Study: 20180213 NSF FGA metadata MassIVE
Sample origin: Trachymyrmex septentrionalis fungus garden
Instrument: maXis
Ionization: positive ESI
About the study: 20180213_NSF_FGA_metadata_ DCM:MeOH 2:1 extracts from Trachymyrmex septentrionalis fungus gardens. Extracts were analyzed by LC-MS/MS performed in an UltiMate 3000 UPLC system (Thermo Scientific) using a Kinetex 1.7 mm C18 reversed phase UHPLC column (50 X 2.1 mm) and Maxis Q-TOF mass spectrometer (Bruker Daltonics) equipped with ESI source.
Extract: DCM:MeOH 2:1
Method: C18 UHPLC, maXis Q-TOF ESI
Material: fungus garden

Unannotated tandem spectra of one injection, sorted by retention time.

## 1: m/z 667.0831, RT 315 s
194.007 (102), 196.076 (49), 477.999 (54), 539.979 (104), 540.011 (86), 558.009 (58), 602.015 (67), 622.021 (999), 623.007 (126), 624.050 (52)

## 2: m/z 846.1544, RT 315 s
175.048 (140), 182.972 (121), 225.138 (163), 225.165 (160), 471.746 (105), 622.015 (100), 643.981 (594), 644.029 (999), 644.164 (165), 645.016 (109)

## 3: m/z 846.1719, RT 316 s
225.145 (141), 226.140 (102), 252.124 (97), 295.135 (98), 295.206 (102), 566.712 (92), 631.998 (107), 644.009 (999), 645.007 (231), 653.100 (92)

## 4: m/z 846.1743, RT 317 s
123.923 (145), 140.066 (158), 185.931 (131), 214.164 (135), 225.174 (146), 266.208 (170), 287.174 (162), 389.157 (121), 523.474 (131), 644.009 (999)

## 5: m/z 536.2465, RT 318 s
214.159 (360), 219.779 (196), 295.172 (216), 296.158 (445), 313.187 (289), 365.082 (269), 402.151 (208), 416.206 (368), 476.206 (999), 477.221 (237)

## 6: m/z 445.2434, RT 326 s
101.063 (100), 111.044 (571), 129.057 (115), 155.072 (999), 173.082 (817), 211.124 (78), 217.107 (316), 255.153 (205), 256.155 (89), 345.148 (109)

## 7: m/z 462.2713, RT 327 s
111.049 (355), 119.088 (446), 135.086 (550), 155.073 (346), 173.086 (999), 217.108 (620), 255.163 (427), 345.158 (475), 445.243 (878), 446.263 (326)

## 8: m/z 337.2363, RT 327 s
118.062 (118), 154.088 (165), 191.102 (160), 230.193 (176), 256.261 (151), 257.278 (149), 272.999 (143), 277.962 (137), 313.162 (146), 337.232 (999)

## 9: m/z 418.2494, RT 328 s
111.046 (518), 119.087 (247), 129.053 (212), 155.067 (361), 173.085 (805), 211.139 (257), 245.157 (188), 255.161 (360), 401.184 (166), 401.227 (999)

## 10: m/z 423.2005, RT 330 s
114.951 (36), 141.066 (41), 174.988 (36), 203.068 (59), 204.872 (49), 205.006 (47), 295.183 (39), 315.272 (37), 331.202 (39), 423.201 (999)

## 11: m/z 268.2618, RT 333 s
109.092 (86), 109.103 (73), 137.132 (58), 164.881 (53), 168.978 (57), 169.996 (84), 173.146 (66), 212.056 (58), 230.231 (65), 268.261 (999)

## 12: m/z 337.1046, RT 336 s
102.055 (786), 105.087 (999), 109.097 (564), 123.114 (671), 148.124 (709), 162.927 (755), 165.085 (618), 179.013 (716), 273.230 (511), 290.242 (579)

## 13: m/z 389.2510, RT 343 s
105.030 (88), 113.062 (109), 167.103 (77), 170.863 (87), 185.118 (75), 230.203 (87), 267.975 (83), 279.996 (101), 288.188 (74), 389.255 (999)

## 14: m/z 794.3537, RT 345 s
169.098 (122), 210.163 (73), 263.185 (77), 292.204 (190), 293.205 (211), 614.294 (94), 674.321 (145), 734.344 (307), 735.335 (131), 794.359 (999)

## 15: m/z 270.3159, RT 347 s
125.096 (85), 133.973 (113), 141.147 (116), 156.172 (99), 158.192 (999), 159.194 (74), 198.963 (86), 214.088 (84), 226.225 (70), 241.129 (71)

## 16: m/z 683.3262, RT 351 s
185.078 (98), 205.088 (85), 355.149 (85), 366.139 (102), 385.307 (123), 391.173 (88), 395.862 (89), 443.110 (115), 634.076 (97), 683.328 (999)

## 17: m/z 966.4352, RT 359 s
146.130 (76), 397.692 (76), 513.035 (67), 652.298 (69), 750.427 (73), 786.381 (75), 906.339 (69), 906.403 (76), 907.470 (105), 966.429 (999)

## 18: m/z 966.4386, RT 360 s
123.051 (462), 275.995 (332), 331.978 (353), 453.129 (339), 755.009 (349), 846.424 (360), 906.409 (505), 907.353 (385), 907.392 (618), 907.444 (999)

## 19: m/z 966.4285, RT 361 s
307.199 (94), 598.292 (97), 667.327 (97), 673.134 (107), 728.362 (110), 833.014 (96), 906.404 (131), 906.435 (164), 907.401 (229), 966.437 (999)

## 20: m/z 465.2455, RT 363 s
100.073 (42), 109.092 (37), 177.096 (48), 193.100 (44), 311.006 (37), 339.095 (42), 367.264 (101), 417.167 (41), 419.216 (38), 465.246 (999)

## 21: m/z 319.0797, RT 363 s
103.049 (53), 107.097 (36), 126.991 (37), 127.054 (236), 128.068 (79), 143.046 (43), 145.065 (230), 155.063 (999), 156.064 (126), 273.148 (45)

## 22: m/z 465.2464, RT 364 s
139.078 (111), 177.089 (90), 206.121 (77), 241.954 (101), 291.240 (92), 325.264 (99), 344.193 (80), 367.262 (177), 385.289 (222), 465.245 (999)

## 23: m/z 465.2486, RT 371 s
123.123 (529), 129.031 (520), 235.243 (381), 272.078 (488), 287.019 (376), 299.242 (417), 327.303 (784), 360.139 (376), 361.170 (394), 385.297 (999)

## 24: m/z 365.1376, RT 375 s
104.965 (999), 217.159 (858), 243.100 (867), 243.116 (737), 267.107 (756), 269.125 (747), 278.102 (807), 284.293 (837), 327.226 (837), 330.299 (827)

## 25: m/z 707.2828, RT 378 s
248.121 (401), 295.077 (69), 365.092 (72), 365.137 (999), 366.135 (161), 476.255 (303), 476.729 (105), 476.759 (145), 480.233 (94), 531.190 (76)

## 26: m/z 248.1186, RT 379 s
123.008 (160), 141.016 (187), 142.022 (150), 159.033 (257), 166.936 (141), 166.999 (785), 177.037 (184), 185.011 (903), 203.023 (999), 221.034 (256)

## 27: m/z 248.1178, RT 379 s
139.043 (260), 141.023 (229), 164.126 (128), 167.007 (999), 185.016 (943), 202.221 (152), 203.022 (706), 204.137 (137), 210.048 (132), 221.037 (291)

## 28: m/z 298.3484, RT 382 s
97.099 (109), 122.009 (108), 158.192 (149), 165.977 (714), 186.223 (290), 187.242 (100), 197.138 (97), 200.202 (103), 240.238 (100), 298.352 (999)

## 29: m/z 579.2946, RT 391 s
120.068 (138), 133.100 (126), 149.023 (129), 175.111 (135), 219.118 (119), 266.882 (118), 301.137 (999), 302.129 (154), 353.178 (118), 507.290 (142)

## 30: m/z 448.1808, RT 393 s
123.094 (200), 175.148 (122), 179.012 (193), 223.076 (132), 247.078 (124), 286.060 (118), 342.070 (120), 365.155 (116), 404.204 (999), 405.199 (345)

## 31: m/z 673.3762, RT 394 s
111.046 (256), 129.057 (261), 155.072 (946), 173.080 (999), 211.131 (363), 217.106 (361), 255.159 (567), 401.212 (576), 445.239 (392), 673.376 (318)

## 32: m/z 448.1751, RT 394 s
171.083 (97), 180.995 (85), 197.016 (86), 232.027 (103), 232.052 (139), 404.087 (112), 404.178 (999), 405.202 (277), 406.177 (121), 448.180 (278)

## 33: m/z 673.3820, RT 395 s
129.054 (578), 155.070 (999), 173.079 (986), 211.119 (470), 217.105 (493), 255.163 (605), 345.150 (338), 401.216 (323), 445.249 (389), 673.392 (369)

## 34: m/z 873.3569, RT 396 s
404.195 (122), 405.198 (22), 448.190 (999), 449.099 (21), 449.191 (271), 450.188 (82), 451.204 (31)

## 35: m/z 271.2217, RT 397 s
100.039 (122), 116.044 (107), 119.055 (135), 130.159 (999), 131.163 (232), 132.091 (109), 172.122 (233), 209.990 (119), 246.009 (102), 265.120 (120)

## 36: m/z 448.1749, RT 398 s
163.017 (40), 173.134 (52), 173.164 (70), 180.026 (35), 185.130 (45), 246.064 (35), 404.176 (543), 405.190 (197), 406.177 (70), 448.172 (999)

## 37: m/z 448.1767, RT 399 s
173.134 (257), 185.129 (47), 191.145 (44), 195.125 (35), 232.036 (32), 255.219 (41), 258.095 (32), 404.191 (546), 405.182 (82), 448.178 (999)

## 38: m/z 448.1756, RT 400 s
173.132 (182), 179.002 (39), 191.143 (129), 210.053 (63), 233.042 (37), 255.201 (38), 369.299 (44), 404.181 (475), 405.191 (232), 448.172 (999)

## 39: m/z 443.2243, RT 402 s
119.069 (169), 121.064 (159), 121.136 (218), 153.097 (157), 155.020 (999), 156.016 (143), 168.116 (157), 210.056 (130), 254.135 (145), 272.066 (469)

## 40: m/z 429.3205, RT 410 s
112.116 (63), 130.085 (78), 133.089 (70), 161.004 (51), 164.101 (72), 177.063 (57), 199.104 (71), 363.160 (67), 364.366 (52), 429.317 (999)

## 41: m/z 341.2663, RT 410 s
123.122 (114), 133.064 (96), 167.999 (126), 187.107 (90), 191.143 (999), 192.133 (105), 193.156 (150), 256.269 (173), 325.215 (94), 341.268 (873)

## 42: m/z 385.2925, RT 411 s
183.081 (52), 210.985 (51), 259.127 (46), 266.241 (47), 291.200 (46), 306.020 (46), 324.335 (227), 325.336 (72), 338.240 (43), 385.292 (999)

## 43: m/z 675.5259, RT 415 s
264.130 (80), 294.285 (96), 322.271 (89), 376.248 (999), 376.320 (186), 377.242 (299), 377.276 (100), 378.254 (104), 535.463 (291), 536.473 (157)

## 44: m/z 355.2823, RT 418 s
95.084 (481), 101.041 (567), 119.093 (659), 120.086 (502), 147.076 (999), 175.112 (859), 189.108 (459), 189.137 (616), 207.090 (616), 301.069 (697)

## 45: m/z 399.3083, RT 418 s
100.021 (79), 107.071 (57), 115.963 (76), 117.091 (55), 138.099 (68), 185.136 (74), 217.088 (56), 357.157 (62), 360.732 (56), 399.307 (999)

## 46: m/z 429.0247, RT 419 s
136.042 (135), 167.994 (504), 169.991 (121), 176.083 (113), 221.041 (125), 252.154 (129), 262.041 (999), 263.045 (148), 311.295 (131), 359.216 (113)

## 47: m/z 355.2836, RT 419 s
123.122 (110), 133.069 (83), 143.075 (114), 144.093 (126), 162.038 (110), 165.003 (105), 230.118 (99), 302.038 (82), 353.286 (122), 355.279 (999)

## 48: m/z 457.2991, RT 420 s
137.107 (758), 137.136 (597), 173.137 (517), 181.129 (557), 190.127 (924), 205.057 (522), 226.150 (999), 240.114 (545), 268.126 (643), 455.301 (505)

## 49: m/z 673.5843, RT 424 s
111.046 (36), 348.242 (61), 348.284 (999), 349.290 (366), 350.292 (56), 351.291 (37), 363.180 (41), 407.243 (39), 535.465 (250), 614.385 (56)

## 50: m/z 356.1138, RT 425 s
100.075 (227), 133.069 (999), 147.083 (400), 148.022 (238), 149.028 (227), 175.114 (405), 189.134 (276), 300.050 (339), 322.137 (278), 356.118 (997)

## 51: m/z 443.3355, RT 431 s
134.012 (94), 175.145 (74), 189.123 (61), 207.001 (71), 225.057 (60), 299.183 (57), 326.155 (62), 341.331 (81), 364.214 (69), 443.339 (999)

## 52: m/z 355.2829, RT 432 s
98.045 (101), 113.077 (83), 114.092 (62), 128.107 (61), 169.120 (73), 197.113 (99), 269.176 (81), 281.129 (83), 296.300 (64), 355.279 (999)

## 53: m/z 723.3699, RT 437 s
116.073 (53), 133.086 (50), 178.120 (47), 309.192 (45), 311.278 (120), 551.512 (77), 601.320 (48), 603.528 (43), 721.487 (55), 723.377 (999)

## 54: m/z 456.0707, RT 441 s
148.022 (127), 177.986 (126), 179.996 (135), 182.014 (178), 207.005 (824), 208.011 (123), 255.089 (256), 272.058 (170), 289.083 (999), 290.084 (244)

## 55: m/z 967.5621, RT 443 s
143.088 (22), 175.078 (19), 350.273 (19), 351.256 (20), 411.194 (19), 425.206 (20), 583.388 (20), 734.455 (25), 807.486 (23), 967.554 (999)

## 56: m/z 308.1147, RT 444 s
95.088 (83), 135.113 (98), 137.133 (97), 163.147 (90), 166.982 (134), 167.996 (999), 168.992 (150), 177.171 (112), 291.181 (89), 308.114 (285)

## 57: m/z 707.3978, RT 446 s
141.063 (29), 327.088 (32), 394.267 (40), 453.234 (46), 561.486 (29), 563.508 (32), 704.468 (34), 705.390 (318), 705.463 (79), 707.406 (999)

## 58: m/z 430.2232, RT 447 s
97.033 (908), 175.108 (702), 179.119 (999), 224.108 (792), 225.108 (759), 225.134 (726), 255.187 (677), 271.116 (619), 330.069 (702), 368.351 (669)

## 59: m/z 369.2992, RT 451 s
147.115 (529), 149.121 (464), 151.112 (782), 158.101 (471), 173.810 (493), 177.072 (514), 215.099 (666), 219.132 (999), 277.102 (536), 313.174 (804)

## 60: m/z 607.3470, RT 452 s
111.040 (22), 135.121 (28), 164.086 (19), 259.246 (112), 287.245 (26), 376.281 (20), 379.179 (76), 381.194 (19), 435.219 (23), 607.342 (999)

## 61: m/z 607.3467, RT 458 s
129.052 (18), 354.225 (17), 379.176 (120), 415.220 (17), 435.201 (67), 436.197 (31), 436.227 (20), 437.203 (18), 551.315 (37), 607.338 (999)

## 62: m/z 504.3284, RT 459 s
162.130 (245), 163.111 (130), 190.123 (205), 236.131 (291), 332.192 (329), 392.209 (177), 393.207 (124), 444.315 (449), 445.316 (128), 504.328 (999)

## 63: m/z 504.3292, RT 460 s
190.125 (291), 236.129 (457), 237.130 (180), 254.138 (364), 332.183 (305), 388.237 (131), 392.214 (310), 444.314 (505), 445.312 (287), 504.333 (999)

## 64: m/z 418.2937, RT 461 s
124.115 (56), 195.092 (95), 197.105 (61), 217.099 (65), 229.126 (69), 234.118 (126), 287.033 (53), 326.271 (80), 329.191 (79), 418.299 (999)

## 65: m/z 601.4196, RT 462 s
117.091 (999), 233.173 (357), 313.197 (405), 331.207 (334), 389.251 (377), 447.291 (527), 505.339 (876), 521.388 (466), 543.375 (650), 563.377 (350)

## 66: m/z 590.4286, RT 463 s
115.078 (152), 117.083 (96), 157.122 (162), 233.174 (151), 262.140 (109), 280.164 (132), 281.143 (119), 531.317 (139), 587.413 (999), 588.408 (978)

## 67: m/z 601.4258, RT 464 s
117.094 (805), 301.181 (571), 301.207 (530), 331.208 (720), 389.246 (999), 447.278 (829), 505.320 (727), 521.416 (836), 543.376 (958), 563.383 (612)

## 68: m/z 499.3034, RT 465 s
95.087 (28), 125.101 (30), 151.033 (30), 187.076 (27), 257.257 (28), 291.164 (29), 335.223 (128), 387.225 (52), 443.281 (25), 499.304 (999)

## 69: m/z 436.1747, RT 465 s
105.071 (999), 106.071 (51), 136.022 (55), 165.062 (40), 223.112 (57), 228.056 (42), 254.058 (94), 332.110 (230), 333.118 (64), 358.123 (260)

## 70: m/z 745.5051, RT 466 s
195.002 (251), 203.083 (56), 310.320 (53), 434.321 (46), 436.170 (96), 603.538 (100), 604.571 (67), 605.577 (51), 728.990 (47), 745.509 (999)

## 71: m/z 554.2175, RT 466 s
161.097 (258), 162.098 (64), 223.066 (166), 225.043 (167), 239.144 (999), 240.146 (179), 281.057 (78), 300.059 (78), 356.115 (69), 554.221 (94)

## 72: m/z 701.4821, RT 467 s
123.117 (25), 135.122 (20), 281.272 (17), 311.283 (20), 561.489 (74), 562.490 (30), 603.538 (45), 659.253 (17), 659.290 (40), 701.482 (999)

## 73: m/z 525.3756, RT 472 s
98.057 (48), 176.111 (53), 207.122 (44), 264.133 (150), 271.248 (45), 328.315 (52), 375.040 (45), 422.132 (44), 495.841 (53), 525.379 (999)

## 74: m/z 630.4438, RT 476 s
117.093 (487), 175.137 (353), 219.111 (419), 371.241 (323), 389.259 (398), 447.288 (419), 448.302 (463), 505.327 (999), 563.378 (674), 621.425 (451)

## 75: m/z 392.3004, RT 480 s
111.032 (191), 143.075 (206), 167.093 (175), 180.785 (170), 181.103 (999), 182.102 (183), 293.191 (557), 311.296 (208), 389.386 (251), 392.303 (237)

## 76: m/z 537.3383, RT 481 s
137.060 (399), 185.083 (431), 195.070 (891), 213.081 (999), 241.148 (364), 365.193 (516), 425.192 (303), 477.321 (583), 478.340 (323), 535.328 (597)

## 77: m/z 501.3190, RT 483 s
165.160 (610), 198.086 (677), 219.088 (912), 275.137 (945), 279.100 (697), 282.827 (704), 303.149 (999), 363.166 (617), 446.098 (690), 499.287 (798)

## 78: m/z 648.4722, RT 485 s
108.086 (578), 115.078 (583), 117.097 (376), 157.121 (403), 175.134 (576), 309.231 (349), 590.410 (999), 591.420 (315), 646.384 (376), 646.454 (592)

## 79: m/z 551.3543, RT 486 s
105.053 (138), 173.136 (203), 185.079 (538), 219.178 (128), 225.084 (150), 362.070 (125), 394.225 (130), 439.227 (287), 549.358 (170), 551.362 (999)

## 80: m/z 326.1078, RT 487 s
165.975 (384), 166.983 (346), 167.972 (42), 168.980 (29), 199.963 (999), 200.963 (161), 201.960 (161), 242.251 (78), 243.243 (27)

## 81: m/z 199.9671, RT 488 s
123.000 (161), 157.100 (170), 165.978 (966), 166.986 (999), 167.985 (366), 168.977 (128), 168.999 (220), 171.091 (157), 180.088 (122), 199.969 (120)

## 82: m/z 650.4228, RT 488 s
284.151 (931), 388.332 (165), 396.287 (307), 434.296 (179), 457.301 (200), 478.277 (260), 568.414 (198), 590.401 (999), 591.409 (415), 650.419 (435)

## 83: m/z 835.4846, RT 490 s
167.978 (10), 333.136 (11), 337.110 (9), 451.198 (9), 663.312 (17), 663.353 (11), 777.474 (9), 782.502 (13), 816.379 (9), 835.483 (999)

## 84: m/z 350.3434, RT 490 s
97.068 (294), 97.103 (171), 107.090 (269), 114.091 (200), 135.121 (233), 149.134 (444), 177.146 (168), 233.230 (291), 268.264 (435), 350.346 (999)

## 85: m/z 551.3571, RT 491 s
139.077 (203), 167.072 (478), 183.066 (78), 185.083 (507), 186.086 (89), 379.212 (182), 439.235 (134), 491.331 (231), 492.334 (89), 551.358 (999)

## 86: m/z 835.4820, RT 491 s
135.114 (16), 155.015 (18), 285.915 (19), 389.203 (17), 712.477 (25), 792.343 (18), 797.222 (17), 820.402 (22), 832.483 (24), 835.477 (999)

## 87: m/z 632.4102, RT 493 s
149.134 (124), 211.075 (134), 246.143 (135), 308.145 (294), 344.196 (140), 460.263 (145), 572.399 (338), 573.409 (161), 630.377 (198), 632.405 (999)

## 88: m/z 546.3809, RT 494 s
139.078 (120), 183.065 (297), 240.126 (119), 432.216 (123), 432.251 (218), 434.244 (154), 543.432 (215), 544.371 (340), 544.432 (209), 546.373 (999)

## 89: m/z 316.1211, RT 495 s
107.048 (125), 119.082 (100), 135.119 (100), 147.077 (80), 154.016 (173), 197.082 (123), 260.065 (999), 261.068 (126), 262.058 (163), 300.103 (81)

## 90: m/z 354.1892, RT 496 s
105.075 (50), 118.078 (120), 119.079 (55), 132.097 (84), 150.067 (89), 151.012 (56), 228.048 (548), 229.055 (54), 268.089 (126), 354.191 (999)

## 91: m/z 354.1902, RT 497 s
103.065 (62), 117.073 (60), 123.085 (70), 132.108 (55), 228.050 (364), 229.047 (61), 268.008 (56), 268.083 (149), 269.087 (70), 354.189 (999)

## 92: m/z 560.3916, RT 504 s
190.120 (146), 236.131 (256), 254.143 (266), 305.177 (153), 388.253 (216), 448.264 (207), 500.379 (344), 501.376 (169), 558.389 (107), 560.397 (999)

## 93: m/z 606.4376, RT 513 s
217.161 (213), 235.128 (175), 258.146 (310), 276.158 (653), 295.203 (999), 322.165 (512), 336.180 (394), 364.170 (191), 382.182 (191), 434.287 (285)

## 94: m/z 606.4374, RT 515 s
217.120 (716), 235.133 (552), 258.148 (795), 276.157 (999), 277.154 (390), 295.223 (408), 322.165 (971), 336.177 (871), 434.255 (338), 434.295 (511)

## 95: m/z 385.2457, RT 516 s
102.015 (430), 103.015 (66), 160.998 (654), 161.990 (143), 231.095 (87), 261.963 (65), 273.125 (999), 274.120 (117), 274.142 (106), 275.092 (79)

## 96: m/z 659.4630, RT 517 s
223.146 (240), 269.150 (195), 333.135 (139), 334.122 (116), 353.204 (137), 417.281 (119), 465.349 (103), 547.326 (119), 599.437 (231), 659.460 (999)

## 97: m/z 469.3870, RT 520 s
95.084 (30), 147.117 (27), 230.165 (28), 240.236 (139), 259.235 (34), 268.261 (98), 269.276 (32), 301.160 (36), 341.136 (32), 469.389 (999)

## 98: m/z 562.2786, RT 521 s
189.123 (72), 191.146 (95), 231.176 (78), 233.149 (90), 247.206 (999), 356.118 (107), 357.128 (89), 358.122 (84), 396.297 (81), 562.286 (201)

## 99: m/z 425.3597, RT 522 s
96.086 (144), 156.095 (130), 257.175 (127), 260.018 (127), 284.059 (122), 299.303 (114), 311.318 (148), 333.174 (113), 390.380 (153), 425.359 (999)

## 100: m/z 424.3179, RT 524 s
170.000 (34), 312.183 (71), 313.220 (55), 355.249 (32), 356.250 (34), 368.249 (145), 369.260 (43), 404.219 (34), 409.298 (58), 424.318 (999)

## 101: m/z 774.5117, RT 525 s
306.173 (63), 334.169 (175), 352.180 (53), 563.371 (53), 631.571 (229), 632.566 (52), 714.480 (154), 715.503 (124), 772.492 (118), 774.513 (999)

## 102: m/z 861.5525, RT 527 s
415.176 (999), 416.180 (260), 471.239 (994), 472.240 (175), 527.301 (803), 528.303 (251), 563.228 (204), 581.238 (181), 731.420 (173), 861.554 (204)

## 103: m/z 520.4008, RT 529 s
163.108 (182), 191.110 (593), 209.125 (193), 250.147 (999), 251.147 (276), 278.142 (251), 296.152 (411), 408.263 (140), 408.281 (135), 520.397 (572)

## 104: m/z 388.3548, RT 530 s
149.063 (35), 241.133 (40), 304.175 (999), 304.235 (39), 305.191 (228), 306.180 (67), 307.290 (46), 344.151 (36), 386.254 (531), 388.351 (325)

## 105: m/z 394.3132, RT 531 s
103.056 (139), 108.101 (72), 127.036 (68), 135.024 (181), 137.043 (999), 138.046 (114), 153.042 (72), 226.122 (72), 392.204 (69), 392.306 (69)

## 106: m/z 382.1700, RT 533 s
165.981 (206), 166.988 (237), 167.976 (35), 168.985 (51), 199.968 (999), 200.972 (137), 201.963 (111)

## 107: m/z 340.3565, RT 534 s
102.095 (21), 109.105 (8), 144.138 (11), 145.143 (9), 170.151 (8), 256.262 (144), 257.263 (17), 312.331 (22), 338.333 (43), 340.352 (999)

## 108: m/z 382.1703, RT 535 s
165.978 (156), 166.985 (167), 167.987 (22), 199.966 (999), 200.969 (81), 201.963 (106), 284.294 (25), 340.354 (42)

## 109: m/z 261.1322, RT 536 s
105.070 (121), 136.086 (107), 173.096 (86), 177.159 (106), 185.109 (57), 192.878 (61), 231.872 (49), 259.124 (89), 261.136 (999)

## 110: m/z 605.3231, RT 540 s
95.085 (181), 128.924 (171), 163.037 (162), 170.969 (999), 177.081 (123), 181.042 (477), 213.015 (143), 337.242 (155), 602.434 (239), 603.440 (158)

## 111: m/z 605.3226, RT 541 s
98.983 (174), 101.088 (99), 170.973 (999), 172.970 (108), 181.043 (734), 213.005 (138), 392.236 (97), 602.555 (101), 603.400 (184), 603.444 (134)

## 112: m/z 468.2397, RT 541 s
167.995 (106), 189.131 (103), 191.142 (200), 245.196 (197), 300.045 (90), 300.071 (80), 356.068 (92), 356.118 (999), 357.119 (95), 468.245 (153)

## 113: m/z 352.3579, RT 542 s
105.072 (25), 142.127 (26), 156.136 (30), 167.960 (33), 167.994 (280), 242.251 (30), 298.309 (43), 349.185 (23), 350.196 (35), 352.358 (999)

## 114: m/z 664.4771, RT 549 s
278.136 (289), 353.094 (160), 380.204 (343), 440.229 (319), 492.332 (147), 521.454 (782), 522.467 (373), 552.355 (383), 662.492 (254), 664.484 (999)

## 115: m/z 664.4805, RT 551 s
208.142 (113), 257.228 (150), 303.231 (148), 324.140 (106), 521.454 (452), 522.451 (106), 523.448 (119), 552.350 (276), 662.489 (214), 664.476 (999)

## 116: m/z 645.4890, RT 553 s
177.088 (999), 178.092 (121), 193.119 (178), 265.180 (231), 286.144 (185), 309.203 (246), 310.212 (108), 337.236 (324), 360.216 (105), 378.221 (233)

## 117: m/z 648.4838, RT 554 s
177.091 (394), 190.124 (475), 245.124 (579), 286.143 (657), 304.154 (372), 337.234 (354), 378.226 (999), 379.238 (358), 406.220 (678), 648.475 (394)

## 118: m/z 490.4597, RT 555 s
182.190 (241), 183.198 (93), 252.230 (92), 284.296 (999), 285.305 (189), 364.364 (405), 365.363 (171), 420.419 (398), 421.429 (184), 490.466 (110)
